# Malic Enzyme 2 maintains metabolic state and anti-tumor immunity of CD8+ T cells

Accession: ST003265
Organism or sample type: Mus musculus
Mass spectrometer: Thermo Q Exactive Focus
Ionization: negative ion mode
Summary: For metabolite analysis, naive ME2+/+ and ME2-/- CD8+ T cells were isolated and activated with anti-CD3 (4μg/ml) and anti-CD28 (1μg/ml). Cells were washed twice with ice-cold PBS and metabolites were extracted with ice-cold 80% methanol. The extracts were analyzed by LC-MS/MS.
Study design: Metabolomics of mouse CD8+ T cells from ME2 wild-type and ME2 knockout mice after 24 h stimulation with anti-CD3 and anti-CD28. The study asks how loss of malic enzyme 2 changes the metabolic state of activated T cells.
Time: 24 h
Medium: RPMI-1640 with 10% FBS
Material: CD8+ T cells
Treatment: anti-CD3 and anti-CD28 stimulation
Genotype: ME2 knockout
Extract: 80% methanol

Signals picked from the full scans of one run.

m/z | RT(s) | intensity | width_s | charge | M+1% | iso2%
482.800 | 874 | 8.1e5 | 6 | - | - | -
366.920 | 874 | 7.7e5 | 6 | - | - | -
658.767 | 874 | 7.6e5 | 5 | - | - | -
80.963 | 874 | 7.6e5 | 8 | - | - | -
438.837 | 874 | 7.0e5 | 5 | - | - | -
404.876 | 874 | 6.5e5 | 6 | - | - | -
96.966 | 874 | 6.2e5 | 10 | - | - | -
344.831 | 874 | 5.7e5 | 5 | - | - | -
448.005 | 876 | 2.1e6 | 7 | - | - | -
432.845 | 876 | 1.8e6 | 6 | - | - | -
784.693 | 876 | 1.7e6 | 6 | - | - | -
391.843 | 876 | 1.7e6 | 5 | - | - | -
306.898 | 876 | 1.7e6 | 8 | - | - | -
186.939 | 876 | 1.7e6 | 12 | - | - | -
288.888 | 876 | 1.6e6 | 8 | - | - | -
582.814 | 876 | 1.5e6 | 8 | - | - | -
686.716 | 876 | 1.4e6 | 5 | - | - | -
384.823 | 876 | 1.4e6 | 7 | - | - | -
467.838 | 876 | 1.3e6 | 5 | - | - | -
631.761 | 876 | 1.3e6 | 5 | - | - | -
171.139 | 876 | 1.2e6 | 322 | - | - | -
429.841 | 876 | 1.2e6 | 5 | - | - | -
473.846 | 876 | 1.2e6 | 5 | - | - | -
567.964 | 876 | 1.1e6 | 6 | - | - | -
443.836 | 876 | 1.1e6 | 5 | - | - | -
560.833 | 876 | 1.1e6 | 3 | - | - | -
503.815 | 876 | 1.0e6 | 5 | - | - | -
300.867 | 876 | 9.7e5 | 6 | - | - | -
533.784 | 876 | 9.3e5 | 5 | - | - | -
664.818 | 876 | 8.2e5 | 6 | - | - | -
724.756 | 876 | 8.1e5 | 5 | - | - | -
582.773 | 876 | 6.8e5 | 5 | - | - | -
519.789 | 876 | 6.7e5 | 5 | - | - | -
418.883 | 876 | 6.6e5 | 10 | - | - | -
242.882 | 876 | 6.6e5 | 11 | - | - | -
155.002 | 876 | 6.2e5 | 18 | - | - | -
129.056 | 876 | 5.9e5 | 80 | - | - | -
240.915 | 876 | 4.8e5 | 7 | - | - | -
160.962 | 877 | 1.9e6 | 13 | - | - | -
522.877 | 877 | 1.8e6 | 8 | - | - | -
